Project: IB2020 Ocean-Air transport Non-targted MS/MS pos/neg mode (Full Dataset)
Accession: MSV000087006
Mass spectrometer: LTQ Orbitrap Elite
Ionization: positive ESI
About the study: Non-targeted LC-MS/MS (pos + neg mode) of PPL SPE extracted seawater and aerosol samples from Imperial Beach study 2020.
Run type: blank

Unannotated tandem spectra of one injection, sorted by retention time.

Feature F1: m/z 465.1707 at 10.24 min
[460.1688]=834
[455.1602]=991
[447.2342]=973
[437.1490]=10000
[419.1399]=1195
[399.1126]=906
[395.1040]=1106
[383.1203]=768
[381.1030]=2482
[353.0708]=1698
[347.2909]=759
[339.0550]=1852
[325.0386]=1777
[311.0245]=2283
[303.0183]=726
[301.1457]=854
[301.0031]=865
[299.0237]=1934
[297.0086]=4143
[285.0081]=2079
[273.1138]=940
[260.1058]=809
[232.0753]=602
[218.0595]=4695
[205.0512]=896
[204.0444]=2766
[195.0684]=753
[167.0361]=829

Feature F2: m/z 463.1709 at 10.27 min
[459.1836]=440
[458.1625]=681
[440.1529]=792
[435.1492]=10000
[419.2295]=338
[417.1386]=4275
[403.3173]=1722
[399.1280]=798
[397.1123]=1406
[393.1014]=344
[381.1194]=513
[305.2447]=284
[225.7588]=266

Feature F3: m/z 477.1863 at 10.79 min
[473.2021]=349
[472.1803]=2690
[470.4264]=226
[454.1685]=2556
[449.1644]=10000
[447.2195]=1938
[436.1580]=392
[431.1534]=2195
[429.1378]=238
[417.2081]=1719
[411.1273]=1110
[387.1970]=1000
[359.7281]=237
[357.1881]=588
[327.1767]=976
[305.0847]=241
[275.0732]=663
[245.0634]=425
[217.1856]=216
[215.0526]=357
[207.8220]=223
[179.1080]=230
[168.1007]=246
[125.9923]=211
[109.1011]=593
[65.0856]=222

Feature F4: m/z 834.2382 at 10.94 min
[417.0327]=1250
[415.0374]=905
[375.0795]=914
[374.0774]=782
[373.0797]=1606
[361.0245]=2312
[360.0286]=2041
[359.0277]=4023
[357.0671]=5020
[356.0698]=3855
[355.0692]=8965
[346.9742]=970
[344.9740]=1301
[303.0184]=1267
[301.0587]=4065
[300.0616]=3201
[299.0612]=10000
[285.0084]=1836
[268.9774]=764
[241.0918]=1735
[240.0958]=2183
[239.0947]=7905
[225.0425]=2856
[221.0834]=1505
[169.0511]=778
[167.0552]=5000
[149.0445]=1254
[91.0571]=2457

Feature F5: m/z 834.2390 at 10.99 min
[420.9932]=913
[417.0337]=1075
[415.0358]=959
[375.0783]=889
[373.0793]=1748
[361.0258]=3103
[360.0280]=2260
[359.0277]=4351
[357.0675]=5146
[356.0695]=4009
[355.0692]=8169
[346.9737]=1055
[344.9749]=1528
[303.0197]=1398
[301.0589]=3877
[300.0619]=4026
[299.0611]=10000
[285.0085]=2164
[268.9763]=988
[241.0914]=2106
[240.0953]=2512
[239.0946]=8330
[225.0424]=2710
[221.0843]=1080
[168.0551]=1027
[167.0551]=6138
[149.0445]=1771
[91.0570]=2949

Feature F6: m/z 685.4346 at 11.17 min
[685.4337]=10000
[670.4065]=62

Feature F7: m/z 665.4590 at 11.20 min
[609.3959]=797
[608.3854]=281
[553.3342]=4653
[552.3300]=2100
[497.2715]=10000
[496.2681]=7358
[495.2655]=1315
[441.2093]=1606
[440.2053]=1710
[439.2005]=503

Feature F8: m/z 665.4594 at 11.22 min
[609.3975]=765
[553.3337]=4656
[552.3304]=2428
[497.2715]=10000
[496.2686]=7759
[495.2655]=1498
[441.2079]=1235
[440.2066]=1559
[439.1984]=562

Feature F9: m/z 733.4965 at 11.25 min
[594.3079]=349
[497.2760]=375
[497.0433]=345
[477.3168]=854
[450.7479]=324
[427.6658]=387
[385.1733]=432
[371.1623]=325
[337.3528]=344
[315.7380]=298
[258.8672]=403
[251.1238]=483
[166.0161]=362
[149.8680]=371
[142.9709]=367
[132.9137]=372
[116.0152]=394
[115.9195]=406
[93.1163]=367
[70.0475]=1648
[70.0417]=334
[69.0444]=10000
[64.0135]=413
[58.8926]=334

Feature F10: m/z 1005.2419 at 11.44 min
[1005.2374]=10000
[873.1663]=413
[872.3008]=393
[823.4877]=404
[819.8428]=382
[539.0839]=395
[417.2226]=440
[363.2618]=403
[237.9086]=415
[199.0776]=387
[189.1380]=411
[174.0581]=470
[146.9577]=427
[137.9393]=351
[118.1408]=394
[117.1001]=354

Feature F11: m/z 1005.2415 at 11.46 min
[1005.2405]=10000
[908.8556]=428
[882.5027]=369
[737.8929]=349
[678.3483]=381
[616.6774]=557
[513.8362]=369
[481.3705]=371
[465.1145]=362
[448.9976]=342
[391.1180]=390
[374.7440]=415
[348.9558]=398
[318.8308]=435
[222.0830]=383
[131.1331]=354
[123.0419]=342
[62.0633]=356
[60.9293]=351
[56.9378]=315

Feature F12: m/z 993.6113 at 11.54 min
[993.6089]=10000
[980.3018]=132
[882.4809]=137
[881.4714]=380
[770.5866]=137
[736.4233]=336
[735.4167]=440
[730.9785]=126
[682.3880]=494
[681.3816]=995
[542.2953]=129
[536.3272]=633
[535.3231]=1940
[509.3141]=125
[482.2778]=431
[481.2757]=2068
[480.8125]=120
[401.2157]=438
[380.4140]=140
[345.1003]=179
[314.2423]=246
[313.2359]=1271
[289.0065]=131
[226.7726]=131
[226.0410]=128
[201.1117]=573
[98.9993]=121
[79.9084]=120

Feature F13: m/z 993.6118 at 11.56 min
[993.6085]=10000
[792.9195]=572
[681.3713]=865
[541.2327]=468
[535.3197]=1263
[487.1186]=478
[481.2747]=1148
[421.4943]=422
[383.8701]=445
[378.3303]=453
[345.0155]=432
[313.2349]=588
[272.6973]=412
[244.8087]=508
[197.8570]=509
[166.8045]=429
[83.9319]=400
[81.0481]=419
[78.9008]=527
[65.9602]=422
[50.0456]=417

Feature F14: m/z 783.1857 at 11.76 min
[783.1843]=10000
[484.0071]=119
[335.1183]=117
[302.9872]=104
[300.3292]=109
[257.7285]=108
[228.8173]=118
[197.8068]=104
[178.9242]=112
[147.8324]=107
[130.1494]=114
[89.9318]=114
[89.1095]=112
[62.0109]=105

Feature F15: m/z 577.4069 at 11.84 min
[577.4136]=9219
[489.3534]=3274
[467.3705]=1450
[447.3039]=1510
[425.3230]=1323
[405.2943]=1260
[405.2236]=10000
[383.3144]=2864
[383.2402]=1266
[321.1652]=3486
[321.1288]=823
[312.0843]=492
[299.1832]=1030
[293.2637]=534
[267.9366]=503
[234.1176]=528
[195.0990]=5654
[192.0128]=568
[168.9500]=530
[126.0573]=512
[114.0389]=493
[109.1005]=573
[81.0614]=434
[71.0491]=454
[68.8839]=453
[62.0473]=414

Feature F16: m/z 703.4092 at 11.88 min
[703.3992]=2313
[689.3985]=1680
[685.3942]=809
[671.3814]=10000
[647.3416]=928
[645.3646]=3008
[631.3096]=1017
[629.3301]=384
[586.4561]=368
[565.6405]=343
[538.3840]=410
[501.2319]=623
[497.2795]=3435
[483.2258]=1882
[441.2135]=886
[283.8850]=326
[278.8425]=353
[246.1587]=676
[245.2459]=305
[228.1480]=2330
[209.8523]=323
[181.8876]=302
[162.1905]=350
[147.0588]=339
[133.0853]=352
[107.9890]=348

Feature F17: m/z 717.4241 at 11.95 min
[702.3998]=8394
[687.4128]=1464
[670.3973]=418
[669.4016]=10000
[660.3441]=288
[655.3804]=674
[613.3333]=551
[535.2930]=419
[514.2420]=943
[497.2773]=3779
[481.2464]=1448
[461.3169]=421
[441.2147]=1132
[440.4734]=241
[433.4680]=239
[425.1821]=724
[423.2058]=379
[416.3045]=2284
[402.2885]=4358
[336.0116]=265
[309.1217]=253
[247.0752]=254
[228.1469]=1220
[224.2087]=244
[221.8846]=269
[214.1324]=715
[150.9647]=241
[149.1881]=239

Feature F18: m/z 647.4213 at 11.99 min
[647.4194]=10000
[591.3560]=2090
[587.2112]=216
[563.5390]=236
[535.2966]=2502
[499.2027]=211
[496.2152]=223
[486.4951]=186
[479.2320]=1373
[423.1687]=459
[390.7079]=222
[344.3352]=235
[268.2650]=223
[210.0231]=223
[203.1699]=274
[179.8407]=336
[177.1821]=209
[125.0278]=217
[117.9412]=188
[110.8809]=210
[109.9079]=188
[80.8676]=181
[65.9772]=175

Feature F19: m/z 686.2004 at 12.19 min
[431.0866]=1407
[429.0870]=584
[420.9903]=985
[375.0779]=605
[361.0254]=10000
[360.0281]=5562
[359.0275]=8364
[357.0675]=2632
[356.0695]=1650
[355.0689]=2715
[301.0588]=1316
[300.0614]=982
[299.0611]=2094
[285.0088]=1162
[241.0915]=1718
[240.0956]=1533
[239.0944]=4661
[227.0395]=989
[227.0211]=641
[226.0425]=947
[225.0424]=2854
[223.0626]=732
[221.0833]=988
[169.0515]=679
[168.0555]=577
[167.0550]=3367
[149.0445]=1078
[91.0569]=4324

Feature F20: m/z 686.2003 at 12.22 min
[431.0849]=1395
[429.0875]=586
[420.9929]=859
[375.0780]=617
[361.0257]=10000
[360.0281]=4971
[359.0278]=8696
[357.0671]=2871
[356.0695]=1447
[355.0692]=2754
[341.0151]=583
[303.0193]=576
[301.0588]=1420
[300.0618]=908
[299.0609]=2183
[285.0089]=980
[241.0917]=1881
[240.0951]=1516
[239.0946]=4915
[227.0374]=857
[227.0238]=780
[226.0432]=878
[225.0427]=3059
[223.0630]=735
[221.0840]=834
[167.0552]=3403
[149.0448]=1124
[91.0570]=4419

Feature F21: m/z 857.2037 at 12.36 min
[857.2035]=10000
[648.9454]=115
[619.9922]=117
[614.4383]=191
[526.3169]=111
[420.9825]=105
[404.4980]=189
[364.3913]=124
[337.1927]=122
[290.0398]=113
[275.9727]=111
[274.2858]=141
[110.9324]=118
[103.1036]=120
[89.8932]=111
[78.9446]=108
[63.9678]=99
[54.0644]=109
[53.0622]=103

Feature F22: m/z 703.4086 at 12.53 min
[703.4056]=247
[685.3942]=820
[671.3813]=10000
[655.3450]=370
[645.3651]=1254
[631.3120]=366
[629.3293]=221
[497.2766]=329
[483.2262]=2067
[481.2492]=449
[447.3083]=217
[360.2417]=223
[293.0904]=408
[277.0608]=607
[228.1497]=246
[89.0599]=211

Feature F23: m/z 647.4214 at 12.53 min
[647.4185]=3667
[591.3580]=9805
[553.6852]=280
[543.5975]=268
[535.2954]=10000
[532.8412]=413
[479.2335]=2164
[432.3564]=469
[428.2023]=284
[369.0761]=253
[367.2396]=274
[356.9169]=277
[351.1811]=240
[335.3343]=266
[324.1144]=233
[323.2867]=406
[252.0511]=353
[181.1535]=239
[135.1744]=295

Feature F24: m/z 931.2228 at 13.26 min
[931.2248]=10000
[891.2049]=373
[725.3220]=324
[704.0455]=332
[668.1136]=323
[605.0444]=349
[546.3868]=417
[435.4211]=344
[248.2735]=323
[220.0656]=330
[217.0732]=382
[191.0353]=323
[169.0872]=331
[163.1183]=287
[127.9576]=318
[114.0894]=335
[107.0709]=357
[82.8743]=280
[54.9818]=281
[54.9196]=373

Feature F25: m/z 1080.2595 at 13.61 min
[1080.2579]=10000
[1018.2961]=670
[1018.0756]=638
[887.4129]=617
[736.6814]=671
[325.3314]=572
[183.8351]=701
[181.2183]=1025
[67.0768]=519
[62.0778]=491

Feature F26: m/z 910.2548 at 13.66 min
[375.0783]=1484
[363.0238]=2015
[362.0249]=3293
[361.0251]=10000
[360.0286]=5063
[359.0290]=5640
[358.0674]=1740
[357.0659]=5942
[356.0718]=2874
[355.0686]=3794
[344.9711]=1024
[302.0599]=1536
[301.0584]=5190
[300.0624]=3650
[299.0606]=6392
[285.0080]=1255
[241.0924]=4436
[240.0945]=2764
[239.0943]=7129
[227.0400]=1649
[226.0425]=1464
[225.0424]=4541
[221.0839]=1431
[169.0520]=1931
[168.0555]=2200
[167.0548]=5181
[149.0442]=1416
[91.0569]=3096

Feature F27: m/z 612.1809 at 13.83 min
[420.9909]=1921
[418.9911]=756
[417.0339]=939
[375.0784]=1989
[374.0785]=667
[373.0783]=1081
[357.0666]=10000
[356.0685]=3147
[355.0685]=6099
[346.9731]=745
[305.0167]=881
[304.0203]=614
[303.0193]=1715
[301.0581]=3079
[300.0605]=1375
[299.0610]=3533
[287.0096]=1564
[285.0078]=1427
[270.9751]=491
[268.9762]=875
[241.0914]=2444
[240.0940]=1368
[239.0943]=5195
[221.0831]=1064
[167.0549]=2462
[114.0728]=764
[91.0569]=4075
[67.9241]=509

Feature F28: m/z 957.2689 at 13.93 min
[666.9954]=10000
[571.8768]=6847
[375.1391]=6058
[310.0955]=6409
[119.1457]=5725
[114.1126]=5845
[89.9348]=5591
[84.9788]=6691
[82.0163]=5929
[74.0286]=5600
[64.0424]=5552
[57.9803]=4904

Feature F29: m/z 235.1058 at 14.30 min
[235.1055]=10000
[229.9282]=99
[226.8935]=142
[224.9271]=134
[211.9282]=157
[151.0386]=4917
[131.9736]=323
[113.9632]=238
[111.0532]=1746

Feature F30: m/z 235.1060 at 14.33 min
[235.1056]=10000
[229.9274]=180
[226.8936]=135
[224.9282]=131
[211.9286]=155
[151.0386]=4578
[131.9741]=303
[113.9634]=208
[111.0532]=1727

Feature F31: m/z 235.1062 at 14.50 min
[235.1057]=10000
[229.9274]=177
[151.0387]=4739
[131.9736]=193
[111.0533]=1624

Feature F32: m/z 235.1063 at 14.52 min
[235.1058]=10000
[229.9262]=152
[211.9269]=120
[151.0388]=4446
[131.9741]=202
[113.9637]=102
[111.0533]=1561

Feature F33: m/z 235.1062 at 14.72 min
[235.1054]=10000
[229.9269]=178
[151.0385]=4954
[131.9737]=213
[113.9632]=141
[111.0532]=1698

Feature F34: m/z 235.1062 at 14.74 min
[235.1056]=10000
[229.9274]=115
[211.9273]=109
[151.0386]=4458
[131.9738]=163
[113.9634]=131
[111.0532]=1512

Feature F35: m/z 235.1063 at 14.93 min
[235.1055]=10000
[151.0386]=4629
[131.9740]=203
[113.9629]=99
[111.0532]=1599

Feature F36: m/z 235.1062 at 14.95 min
[235.1058]=10000
[229.9276]=186
[151.0388]=4543
[131.9740]=202
[111.0533]=1663

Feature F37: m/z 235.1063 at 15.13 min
[235.1059]=10000
[151.0388]=4668
[126.8592]=163
[119.8845]=198
[111.0534]=1477
[107.1005]=211
[105.9543]=284
[101.9216]=179
[68.9573]=191

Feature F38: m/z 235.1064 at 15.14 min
[235.1056]=10000
[228.8992]=219
[205.2522]=231
[195.8136]=211
[181.8896]=193
[151.0387]=4863
[116.1374]=206
[111.0533]=1364
[104.9577]=204
[71.9852]=202
[68.0117]=210
